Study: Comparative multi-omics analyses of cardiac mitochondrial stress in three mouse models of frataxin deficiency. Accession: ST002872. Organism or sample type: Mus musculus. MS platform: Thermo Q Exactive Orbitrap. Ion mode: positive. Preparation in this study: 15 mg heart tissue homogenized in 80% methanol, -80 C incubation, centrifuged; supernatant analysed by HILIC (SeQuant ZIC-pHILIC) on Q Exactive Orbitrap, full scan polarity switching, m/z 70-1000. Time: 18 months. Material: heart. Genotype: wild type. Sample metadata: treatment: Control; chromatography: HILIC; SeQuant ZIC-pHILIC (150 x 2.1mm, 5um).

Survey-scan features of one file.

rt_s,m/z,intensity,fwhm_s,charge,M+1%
34,178.134,2.4e4,27,-,-
41,153.066,2.3e4,5,-,-
47,130.122,8.2e4,34,-,-
51,101.107,2.8e4,30,-,-
61,153.066,2.9e4,27,-,-
81,153.066,2.6e4,35,-,-
88,115.123,5.7e4,23,-,-
100,176.139,2.2e4,44,-,-
101,144.927,3.0e4,86,-,-
107,702.212,3.5e4,9,-,-
107,703.213,2.6e4,8,1,54
108,536.165,1.0e5,9,1,42
108,610.183,8.4e4,9,1,60
108,684.202,8.2e4,11,1,60
108,758.221,7.0e4,11,1,70
108,554.175,5.8e4,11,1,54
108,628.194,5.5e4,9,1,64
108,480.156,3.8e4,9,1,38
108,371.101,2.5e4,12,-,-
109,128.953,1.7e5,91,-,-
109,143.118,4.2e4,33,-,-
109,832.240,3.8e4,11,1,72
109,463.130,2.5e4,11,-,-
111,398.241,1.6e5,11,-,-
111,449.348,1.5e5,11,1,23
111,421.316,1.2e5,11,1,26
111,768.537,1.1e5,8,1,60
112,392.254,5.2e4,11,-,-
112,414.215,4.4e4,11,-,-
112,409.281,3.5e4,11,-,-
113,415.210,1.1e5,13,1,30
113,319.186,2.3e4,9,-,-
115,243.182,2.1e5,12,2,29
115,432.237,1.5e5,13,1,29
115,473.264,4.5e4,11,1,29
115,366.284,4.0e4,10,-,-
116,170.129,4.1e4,24,-,-
116,445.233,3.9e4,9,1,28
117,195.138,6.8e4,10,1,13
117,293.196,2.5e4,6,-,-
119,308.242,2.4e5,10,1,16
119,485.358,2.3e5,14,1,31
119,291.216,2.0e5,10,1,16
119,404.206,1.4e5,12,1,28
119,387.179,1.1e5,12,1,28
119,228.149,8.8e4,8,-,-
119,222.169,7.5e4,8,-,-
119,442.336,5.8e4,14,1,21
119,387.192,4.7e4,9,-,-
119,389.250,4.1e4,6,-,-
119,288.180,4.0e4,8,-,-
119,313.198,3.7e4,6,-,-
119,213.148,3.4e4,6,-,-
119,310.222,3.1e4,7,-,-
119,181.122,3.0e4,9,-,-
119,212.967,2.4e4,42,-,-
119,267.159,2.3e4,7,-,-
120,288.289,3.1e5,13,1,17
120,306.263,2.7e5,10,1,20
120,205.143,1.5e5,9,-,-
120,288.252,1.3e5,11,-,-
120,367.268,1.2e5,9,1,14
120,371.181,6.9e4,6,-,-
120,228.196,3.7e4,5,-,-
121,331.208,3.0e5,10,-,-
121,474.232,1.7e5,11,-,-
121,233.174,1.5e5,9,-,-
121,277.099,1.3e5,6,-,-
121,196.993,1.2e5,97,-,-
121,585.373,1.2e5,16,-,-
121,616.350,1.0e5,12,-,-
121,191.164,7.2e4,8,-,-
121,123.080,5.7e4,8,-,-
122,606.368,6.6e4,7,-,-
124,238.068,1.8e5,9,-,-
124,116.061,1.4e5,10,-,-
125,238.137,2.8e5,9,-,-
125,299.983,2.0e5,7,-,-
125,128.015,1.8e5,10,-,-
125,736.430,1.6e5,10,-,-
126,128.061,1.4e5,7,-,-
126,234.133,1.4e5,6,-,-
126,144.093,5.5e4,17,-,-
127,165.046,3.4e5,16,-,-
127,268.211,3.1e5,7,-,-
127,648.379,2.8e5,15,1,31
127,217.106,2.2e5,11,-,-
127,237.091,2.0e5,7,-,-
127,167.007,1.5e5,12,-,-
127,399.245,1.4e5,11,-,-
127,684.437,7.9e4,19,-,-
127,143.085,7.4e4,17,-,-
127,117.091,5.4e4,9,-,-
128,116.061,2.6e5,9,-,-
128,128.061,2.2e5,11,-,-
128,165.028,2.2e5,16,-,-
128,129.069,1.6e5,12,-,-
128,141.010,1.5e5,15,-,-
128,154.077,1.4e5,9,-,-
128,235.090,1.3e5,11,-,-
128,153.069,1.3e5,10,-,-
128,240.194,1.1e5,9,-,-
128,137.014,4.9e4,16,-,-
128,101.037,4.5e4,10,-,-
130,115.053,3.7e5,11,-,-
130,604.353,3.2e5,15,1,43
130,564.358,2.9e5,12,1,48
130,325.221,2.8e5,10,-,-
130,169.042,2.4e5,6,-,-
130,608.384,2.0e5,12,-,-
130,238.993,1.5e5,10,-,-
130,138.994,6.1e4,14,-,-
130,177.046,5.0e4,19,-,-
131,151.030,3.2e5,14,-,-
131,692.405,2.5e5,15,1,30
131,248.082,1.7e5,17,-,-
131,342.248,1.1e5,6,-,-
131,377.232,8.3e4,14,-,-
132,560.327,3.1e5,12,1,25
132,347.203,1.9e5,10,-,-
132,652.410,6.1e4,19,-,-
132,140.026,3.9e4,10,-,-
133,146.117,2.5e5,8,-,-
133,180.102,1.6e5,8,-,-
133,536.165,7.3e4,6,-,-
135,516.301,3.3e5,10,1,28
135,206.073,1.7e5,9,-,-
135,196.993,9.6e4,8,-,-
136,304.175,5.9e4,284,-,-
136,208.069,5.1e4,6,-,-
137,472.274,2.0e5,11,1,24
137,164.074,1.7e5,6,-,-
137,215.125,1.4e5,8,-,-
137,371.227,1.1e5,9,-,-
137,182.154,1.1e5,11,-,-
137,218.175,7.1e4,13,-,-
137,420.258,6.1e4,10,-,-
137,477.229,5.9e4,5,-,-
137,393.208,5.7e4,6,-,-
137,143.081,5.4e4,23,-,-
137,238.133,4.8e4,9,-,-
138,318.001,2.5e5,6,-,-
138,210.169,1.6e5,8,-,-
138,276.975,1.2e5,6,-,-
138,94.052,5.7e4,52,-,-
138,292.949,4.5e4,5,-,-
138,165.031,4.1e4,6,-,-
138,415.253,4.0e4,5,-,-
138,476.223,3.7e4,11,-,-
138,164.136,3.6e4,19,-,-
138,182.057,3.4e4,5,-,-
138,167.154,3.1e4,6,-,-
140,428.248,1.3e5,9,1,17
140,237.105,1.1e5,15,-,-
140,204.138,9.4e4,11,-,-
140,203.139,5.6e4,13,-,-
140,228.196,4.4e4,10,-,-
140,359.028,4.3e4,5,-,-
140,248.163,3.5e4,4,-,-
140,496.302,3.3e4,11,-,-
140,207.017,2.7e4,14,-,-
140,166.122,2.7e4,14,-,-
140,181.170,2.6e4,9,-,-
140,208.074,2.5e4,8,-,-
140,150.091,2.4e4,11,-,-
141,219.113,8.0e4,10,-,-
141,349.182,7.8e4,8,-,-
141,241.227,4.7e4,282,-,-
141,506.316,4.5e4,12,-,-
141,758.220,3.9e4,23,-,-
141,151.086,3.7e4,10,-,-
141,488.223,3.1e4,6,-,-
141,190.144,2.8e4,9,-,-
141,365.156,2.8e4,8,-,-
141,180.138,2.5e4,8,-,-
141,250.050,2.4e4,17,-,-
142,327.200,2.8e5,9,1,15
142,267.180,1.4e5,10,-,-
142,289.162,1.3e5,9,-,-
142,284.206,7.4e4,9,-,-
142,156.138,7.0e4,24,-,-
142,172.133,4.8e4,14,-,-
142,684.201,3.5e4,14,-,-
142,166.086,3.2e4,18,-,-
142,212.164,3.1e4,9,-,-
142,202.086,2.9e4,10,-,-
142,153.138,2.7e4,14,-,-
142,171.138,2.7e4,10,-,-
144,74.096,1.8e5,19,-,-
144,370.294,8.0e4,15,1,21
144,157.133,4.3e4,284,-,-
144,193.133,2.7e4,17,-,-
144,170.117,2.7e4,10,-,-
144,223.051,2.5e4,9,-,-
144,262.237,2.5e4,8,-,-
144,213.113,2.2e4,6,-,-
145,368.279,2.3e5,14,1,24
145,181.079,9.9e4,9,-,-
145,462.290,6.7e4,12,-,-
145,207.124,5.6e4,171,-,-
145,384.222,5.6e4,10,-,-
145,221.169,4.1e4,17,-,-
145,518.316,2.5e4,8,-,-
146,305.156,1.7e5,6,1,12
146,126.091,8.3e4,9,-,-
146,441.331,4.0e4,19,-,-
146,114.055,3.6e4,29,-,-
146,198.168,3.1e4,20,-,-
146,321.130,2.7e4,8,-,-
146,82.945,2.5e4,15,-,-
146,74.071,2.2e4,23,-,-
147,82.052,3.8e5,12,-,-
147,196.096,8.2e4,9,-,-
147,139.123,5.5e4,10,-,-
147,154.122,3.5e4,13,-,-
147,136.076,2.8e4,22,-,-
147,153.077,2.7e4,20,-,-
147,162.076,2.5e4,24,-,-
147,234.134,2.3e4,26,-,-
147,162.091,2.2e4,8,-,-
149,184.169,1.8e5,13,1,15
149,418.264,6.1e4,12,-,-
149,136.021,5.0e4,148,-,-
149,209.138,3.9e4,8,-,-
149,152.107,3.8e4,18,-,-
150,344.279,1.9e5,17,-,-
150,366.263,6.2e4,15,-,-
150,254.951,2.3e4,21,-,-
151,261.130,2.6e5,8,-,-
151,198.149,3.7e4,14,-,-
151,186.112,3.5e4,13,-,-
151,277.104,2.8e4,6,-,-
151,235.080,2.4e4,18,-,-
151,77.037,2.2e4,10,-,-
151,164.107,2.2e4,18,-,-
151,383.217,2.2e4,41,-,-
153,221.086,8.1e4,14,-,-
153,84.057,5.1e4,49,-,-
153,140.107,4.1e4,14,-,-
153,214.141,3.6e4,6,-,-
153,195.087,3.4e4,185,-,-
153,71.990,3.4e4,5,-,-
153,130.061,2.8e4,120,-,-
153,630.285,2.7e4,12,-,-
154,342.263,3.8e5,15,1,21
154,221.125,2.9e5,17,-,-
154,100.075,2.6e5,15,1,5
154,272.185,1.6e5,15,1,19
154,369.165,1.0e5,9,1,27
154,128.107,9.7e4,114,-,-
154,404.202,6.5e4,10,-,-
154,212.967,3.1e4,15,-,-
154,156.102,2.9e4,22,-,-
154,105.069,2.8e4,19,-,-
154,338.189,2.6e4,9,-,-
154,230.117,2.5e4,13,-,-
154,412.304,2.4e4,8,-,-
154,182.009,2.3e4,59,-,-
155,174.149,3.3e5,13,1,8
155,340.248,1.1e5,14,1,11
155,387.175,1.1e5,9,1,11
155,374.237,7.7e4,9,-,-
155,104.107,6.0e4,24,-,-
155,409.157,5.0e4,9,-,-
155,186.995,4.6e4,13,-,-
155,345.282,4.1e4,17,-,-
155,206.054,3.8e4,13,-,-
155,220.103,3.6e4,9,-,-
155,77.038,3.1e4,10,-,-
155,185.092,3.1e4,27,-,-
155,177.046,2.8e4,9,-,-
155,134.071,2.7e4,22,-,-
155,481.183,2.7e4,6,-,-
156,136.062,3.8e5,10,-,-
156,82.052,3.8e5,51,-,-
156,441.213,1.5e5,12,1,30
156,157.083,1.2e5,8,-,-
156,204.057,9.5e4,18,-,-
156,164.052,5.5e4,18,-,-
156,147.091,4.4e4,12,-,-
156,138.055,4.3e4,207,-,-
156,108.068,3.4e4,28,-,-
156,218.211,3.4e4,10,-,-
156,504.208,3.3e4,8,-,-
156,173.092,2.8e4,12,-,-
156,153.102,2.8e4,6,-,-
156,171.076,2.8e4,28,-,-
158,193.002,4.3e4,55,-,-
158,172.169,4.1e4,176,-,-
158,223.095,4.1e4,17,-,-
158,187.126,2.8e4,22,-,-
158,331.204,2.5e4,6,-,-
158,596.361,2.4e4,10,-,-
158,96.055,2.4e4,8,-,-
158,140.070,2.2e4,104,-,-
159,230.084,3.0e5,8,1,12
159,138.091,2.4e5,5,-,-
159,136.112,5.3e4,226,-,-
159,252.066,4.5e4,5,-,-
159,400.151,3.7e4,10,-,-
159,137.107,2.1e4,14,-,-
160,212.149,3.2e5,8,1,11
160,124.076,2.6e5,9,1,10
160,221.131,1.1e5,18,-,-
160,213.159,5.2e4,17,-,-
160,221.023,5.0e4,17,-,-
160,221.074,4.5e4,13,-,-
160,233.078,4.1e4,9,-,-
160,313.185,3.7e4,9,-,-
160,133.086,3.7e4,6,-,-
160,221.150,3.6e4,14,-,-
160,221.195,3.3e4,23,-,-
160,453.343,3.1e4,10,-,-
160,183.113,2.6e4,12,-,-
160,120.080,2.5e4,8,-,-
160,161.071,2.4e4,9,-,-
160,221.156,2.2e4,21,-,-
160,208.934,2.2e4,22,-,-
160,225.105,2.2e4,14,-,-
162,125.107,1.0e5,28,-,-
162,332.170,4.4e4,9,-,-
162,330.211,4.2e4,8,-,-
162,340.259,3.3e4,14,-,-
162,388.305,2.8e4,16,-,-
162,420.331,2.3e4,14,-,-
162,121.974,2.2e4,6,-,-
163,178.089,4.8e4,8,-,-
163,392.287,3.3e4,123,-,-
163,400.243,2.4e4,18,-,-
164,386.289,1.0e5,17,1,28
164,172.096,5.5e4,9,-,-
164,218.982,4.9e4,5,-,-
164,204.105,3.0e4,8,-,-
164,292.263,3.0e4,23,-,-
164,143.118,2.6e4,100,-,-
166,401.129,2.2e5,9,1,23
166,74.096,1.9e5,9,-,-
166,137.071,5.0e4,104,-,-
166,182.092,2.9e4,8,-,-
167,244.263,3.2e4,16,-,-
167,83.056,2.4e4,12,-,-
168,384.274,3.0e5,14,1,23
168,227.175,8.5e4,9,-,-
168,129.102,6.3e4,27,-,-
168,271.090,5.4e4,7,-,-
168,359.134,4.7e4,10,-,-
168,114.055,3.5e4,174,-,-
168,152.082,2.5e4,126,-,-
168,159.076,2.4e4,8,-,-
168,183.149,2.2e4,12,-,-
169,151.096,3.0e5,4,-,-
169,173.078,1.3e5,5,-,-
169,134.081,9.0e4,8,-,-
169,238.110,8.4e4,8,-,-
169,228.137,5.5e4,9,-,-
169,249.108,4.7e4,7,-,-
169,272.104,3.5e4,17,-,-
169,291.141,3.2e4,7,-,-
169,146.081,2.8e4,142,-,-
169,119.993,2.5e4,7,-,-
171,312.216,2.6e5,9,1,19
171,279.170,6.7e4,7,-,-
171,302.232,4.9e4,10,-,-
171,142.086,4.8e4,11,-,-
171,382.258,4.5e4,10,-,-
171,110.060,4.0e4,12,-,-
171,348.274,3.8e4,7,-,-
171,269.159,3.7e4,8,-,-
171,153.065,2.6e4,7,-,-
171,107.070,2.6e4,61,-,-
171,286.186,2.3e4,5,-,-
171,345.238,2.2e4,10,-,-
172,264.232,2.1e5,13,1,19
172,330.263,2.0e5,7,1,21
172,245.186,1.5e5,5,-,-
172,111.091,1.3e5,9,-,-
172,169.133,5.6e4,9,-,-
172,89.060,5.1e4,8,-,-
172,252.158,4.8e4,8,-,-
172,133.086,4.8e4,4,-,-
172,318.190,4.2e4,7,-,-
172,112.076,3.4e4,43,-,-
172,310.200,3.3e4,7,-,-
172,300.216,3.0e4,5,-,-
172,161.092,2.7e4,5,-,-
172,174.112,2.4e4,11,-,-
173,226.180,4.0e5,5,1,11
173,266.172,2.7e5,5,-,-
173,298.201,8.5e4,7,-,-
173,356.243,6.8e4,5,-,-
173,302.243,6.8e4,5,-,-
173,219.174,5.8e4,48,-,-
173,342.238,5.6e4,7,-,-
173,198.185,5.1e4,7,-,-
173,231.124,3.7e4,8,-,-
173,131.118,3.1e4,48,-,-
173,516.299,2.7e4,7,-,-
175,155.118,2.0e5,8,-,-
175,274.164,1.5e5,5,-,-
175,274.201,1.1e5,7,-,-
